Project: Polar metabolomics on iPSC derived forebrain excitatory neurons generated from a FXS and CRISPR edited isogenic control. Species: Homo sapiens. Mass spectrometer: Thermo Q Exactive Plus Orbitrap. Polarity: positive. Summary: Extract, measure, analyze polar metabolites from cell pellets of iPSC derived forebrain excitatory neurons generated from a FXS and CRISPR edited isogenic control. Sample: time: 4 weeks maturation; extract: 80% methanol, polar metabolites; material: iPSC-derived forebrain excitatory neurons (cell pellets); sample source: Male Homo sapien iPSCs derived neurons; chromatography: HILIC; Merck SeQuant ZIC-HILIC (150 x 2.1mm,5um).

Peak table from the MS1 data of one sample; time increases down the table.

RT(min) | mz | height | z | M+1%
1.26 | 228.007 | 2.4e4 | - | -
1.31 | 140.082 | 3.3e5 | - | -
1.31 | 126.066 | 2.4e5 | - | -
1.31 | 215.158 | 3.6e4 | - | -
1.31 | 181.133 | 2.6e4 | - | -
1.31 | 210.124 | 2.5e4 | - | -
1.31 | 184.064 | 2.5e4 | - | -
1.31 | 152.118 | 2.4e4 | - | -
1.31 | 114.075 | 2.1e4 | - | -
1.31 | 107.050 | 2.1e4 | - | -
1.34 | 186.087 | 3.7e4 | - | -
1.34 | 142.948 | 3.5e4 | - | -
1.34 | 208.170 | 2.7e4 | - | -
1.34 | 211.108 | 2.4e4 | - | -
1.36 | 157.170 | 5.5e4 | - | -
1.36 | 114.111 | 3.2e4 | - | -
1.36 | 129.139 | 3.1e4 | - | -
1.36 | 84.064 | 2.8e4 | - | -
1.38 | 127.087 | 3.9e5 | - | -
1.38 | 278.248 | 3.0e4 | - | -
1.38 | 438.379 | 2.8e4 | - | -
1.41 | 187.144 | 3.8e4 | - | -
1.41 | 71.061 | 3.8e4 | - | -
1.41 | 228.196 | 3.2e4 | - | -
1.41 | 144.077 | 3.1e4 | - | -
1.41 | 192.047 | 3.0e4 | - | -
1.41 | 180.150 | 2.6e4 | - | -
1.43 | 118.082 | 8.2e4 | - | -
1.43 | 153.114 | 3.0e4 | - | -
1.43 | 178.086 | 2.9e4 | - | -
1.46 | 337.296 | 4.0e4 | - | -
1.46 | 174.149 | 3.6e4 | - | -
1.46 | 141.983 | 3.5e4 | - | -
1.46 | 118.092 | 3.1e4 | - | -
1.46 | 179.118 | 3.1e4 | - | -
1.48 | 138.066 | 1.9e5 | - | -
1.48 | 156.981 | 4.5e4 | - | -
1.48 | 164.067 | 4.2e4 | - | -
1.48 | 274.910 | 3.8e4 | - | -
1.48 | 147.080 | 3.3e4 | - | -
1.48 | 157.989 | 3.3e4 | - | -
1.48 | 141.139 | 2.9e4 | - | -
1.48 | 184.133 | 2.9e4 | - | -
1.48 | 116.062 | 2.8e4 | - | -
1.48 | 74.072 | 2.4e4 | - | -
1.51 | 212.103 | 7.8e4 | - | -
1.51 | 207.107 | 4.4e4 | - | -
1.51 | 190.097 | 3.3e4 | - | -
1.51 | 223.119 | 2.5e4 | - | -
1.53 | 195.123 | 6.2e4 | - | -
1.53 | 135.081 | 4.0e4 | - | -
1.53 | 168.102 | 3.9e4 | - | -
1.53 | 95.086 | 2.8e4 | - | -
1.55 | 183.078 | 3.5e4 | - | -
1.55 | 189.123 | 3.1e4 | - | -
1.55 | 73.085 | 2.9e4 | - | -
1.55 | 190.134 | 2.3e4 | - | -
1.58 | 118.083 | 6.8e4 | - | -
1.58 | 194.104 | 3.6e4 | - | -
1.58 | 175.090 | 3.4e4 | - | -
1.58 | 149.090 | 2.9e4 | - | -
1.58 | 370.234 | 2.9e4 | - | -
1.58 | 200.093 | 2.8e4 | - | -
1.60 | 125.082 | 1.6e5 | - | -
1.60 | 160.076 | 4.0e4 | - | -
1.60 | 175.144 | 3.1e4 | - | -
1.63 | 206.154 | 2.1e5 | 1 | 18
1.63 | 232.170 | 3.3e4 | - | -
1.63 | 210.124 | 3.0e4 | - | -
1.65 | 335.158 | 3.1e4 | - | -
1.65 | 200.128 | 3.0e4 | - | -
1.65 | 186.112 | 2.9e4 | - | -
1.65 | 154.050 | 2.7e4 | - | -
1.68 | 127.087 | 4.4e5 | - | -
1.68 | 113.108 | 3.8e5 | - | -
1.68 | 122.071 | 3.2e5 | - | -
1.68 | 155.154 | 1.7e5 | - | -
1.68 | 146.118 | 1.0e5 | - | -
1.68 | 225.131 | 1.0e5 | - | -
1.68 | 160.901 | 4.0e4 | - | -
1.68 | 191.085 | 3.7e4 | - | -
1.68 | 178.036 | 3.7e4 | - | -
1.68 | 101.116 | 3.6e4 | - | -
1.68 | 152.093 | 3.6e4 | - | -
1.68 | 230.139 | 3.5e4 | - | -
1.68 | 201.139 | 3.4e4 | - | -
1.68 | 272.186 | 3.1e4 | - | -
1.68 | 114.075 | 2.9e4 | - | -
1.68 | 409.271 | 2.8e4 | - | -
1.68 | 226.122 | 2.7e4 | - | -
1.68 | 131.061 | 2.4e4 | - | -
1.70 | 193.122 | 3.3e4 | - | -
1.70 | 179.119 | 3.1e4 | - | -
1.70 | 250.093 | 2.9e4 | - | -
1.70 | 188.107 | 2.6e4 | - | -
1.72 | 232.119 | 3.6e4 | - | -
1.75 | 85.077 | 2.3e5 | - | -
1.75 | 99.092 | 1.3e5 | - | -
1.75 | 182.190 | 8.5e4 | - | -
1.75 | 438.379 | 3.4e4 | - | -
1.75 | 208.119 | 2.4e4 | - | -
1.77 | 284.197 | 9.7e4 | - | -
1.77 | 225.123 | 3.9e4 | - | -
1.77 | 269.211 | 3.3e4 | - | -
1.80 | 212.103 | 1.0e5 | - | -
1.80 | 199.217 | 9.0e4 | - | -
1.82 | 339.289 | 2.1e5 | - | -
1.82 | 361.274 | 9.4e4 | - | -
1.82 | 212.106 | 6.2e4 | - | -
1.82 | 213.094 | 5.4e4 | - | -
1.82 | 228.123 | 5.4e4 | - | -
1.85 | 532.355 | 5.0e5 | 1 | 29
1.85 | 788.545 | 4.8e5 | 1 | 38
1.85 | 629.550 | 4.1e5 | 1 | 43
1.85 | 487.297 | 3.4e5 | 1 | 20
1.85 | 888.571 | 2.7e5 | 1 | 54
1.85 | 887.563 | 2.6e5 | - | -
1.85 | 577.519 | 2.4e5 | 1 | 40
1.85 | 810.527 | 1.8e5 | - | -
1.85 | 902.574 | 1.7e5 | 1 | 65
1.85 | 222.116 | 1.6e5 | - | -
1.85 | 866.590 | 1.2e5 | - | -
1.85 | 475.297 | 1.2e5 | - | -
1.85 | 864.573 | 1.1e5 | - | -
1.85 | 862.558 | 1.0e5 | - | -
1.85 | 492.324 | 9.7e4 | - | -
1.87 | 778.574 | 4.6e5 | 1 | 52
1.87 | 762.529 | 3.7e5 | 1 | 46
1.87 | 625.519 | 3.6e5 | 1 | 48
1.87 | 801.552 | 2.6e5 | 1 | 67
1.87 | 219.174 | 2.6e5 | - | -
1.87 | 736.542 | 2.2e5 | 1 | 55
1.87 | 84.619 | 1.9e5 | - | -
1.87 | 776.559 | 1.7e5 | - | -
1.87 | 836.544 | 1.5e5 | 1 | 56
1.87 | 599.503 | 1.3e5 | - | -
1.87 | 603.535 | 9.4e4 | - | -
1.87 | 721.507 | 6.9e4 | - | -
1.89 | 545.456 | 3.8e5 | 1 | 36
1.89 | 430.380 | 3.4e5 | - | -
1.89 | 740.522 | 3.1e5 | 1 | 43
1.89 | 780.589 | 3.0e5 | 1 | 44
1.89 | 716.522 | 2.7e5 | 1 | 52
1.89 | 87.399 | 2.5e5 | - | -
1.89 | 566.551 | 2.5e5 | - | -
1.89 | 654.332 | 2.4e5 | - | -
1.89 | 537.536 | 2.4e5 | 1 | 44
1.89 | 742.537 | 2.4e5 | 1 | 47
1.89 | 429.373 | 2.2e5 | - | -
1.89 | 531.441 | 2.1e5 | 1 | 48
1.89 | 81.506 | 1.9e5 | - | -
1.89 | 637.305 | 1.7e5 | - | -
1.89 | 565.567 | 1.6e5 | - | -
1.89 | 549.452 | 1.5e5 | - | -
1.89 | 493.389 | 1.4e5 | - | -
1.89 | 628.194 | 1.3e5 | - | -
1.89 | 702.213 | 1.1e5 | 3 | 153
1.89 | 85.394 | 9.5e4 | - | -
1.89 | 73.828 | 8.9e4 | - | -
1.89 | 75.609 | 8.5e4 | - | -
1.92 | 369.351 | 3.5e5 | - | -
1.92 | 766.574 | 2.6e5 | 1 | 49
1.92 | 832.584 | 2.3e5 | 1 | 62
1.92 | 794.605 | 2.2e5 | 1 | 56
1.92 | 90.066 | 1.9e5 | - | -
1.92 | 760.513 | 1.8e5 | - | -
1.92 | 89.842 | 1.7e5 | - | -
1.92 | 860.614 | 1.5e5 | 1 | 84
1.92 | 192.175 | 1.1e5 | - | -
1.92 | 796.620 | 1.1e5 | - | -
1.92 | 87.063 | 1.1e5 | - | -
1.92 | 401.172 | 1.1e5 | - | -
1.92 | 447.347 | 8.5e4 | - | -
1.94 | 244.191 | 3.7e5 | - | -
1.94 | 772.585 | 3.4e5 | 1 | 58
1.94 | 84.508 | 2.8e5 | - | -
1.94 | 431.384 | 2.1e5 | - | -
1.94 | 431.179 | 2.0e5 | - | -
1.94 | 208.170 | 1.8e5 | - | -
1.94 | 690.506 | 1.5e5 | - | -
1.94 | 716.557 | 1.4e5 | - | -
1.94 | 740.558 | 1.2e5 | - | -
1.94 | 441.788 | 1.0e5 | - | -
1.94 | 371.101 | 1.0e5 | - | -
1.94 | 791.625 | 1.0e5 | - | -
1.94 | 84.732 | 8.9e4 | - | -
1.94 | 864.646 | 8.6e4 | - | -
1.94 | 190.159 | 7.9e4 | - | -
1.96 | 746.605 | 4.3e5 | 1 | 47
1.96 | 430.243 | 3.7e5 | - | -
1.96 | 744.589 | 3.5e5 | 1 | 39
1.96 | 774.599 | 3.2e5 | - | -
1.96 | 399.250 | 3.0e5 | - | -
1.96 | 336.326 | 2.7e5 | - | -
1.96 | 384.772 | 2.7e5 | - | -
1.96 | 125.000 | 2.7e5 | - | -
1.96 | 728.558 | 2.3e5 | - | -
1.96 | 293.191 | 2.2e5 | - | -
1.96 | 84.397 | 2.2e5 | - | -
1.96 | 81.393 | 1.9e5 | - | -
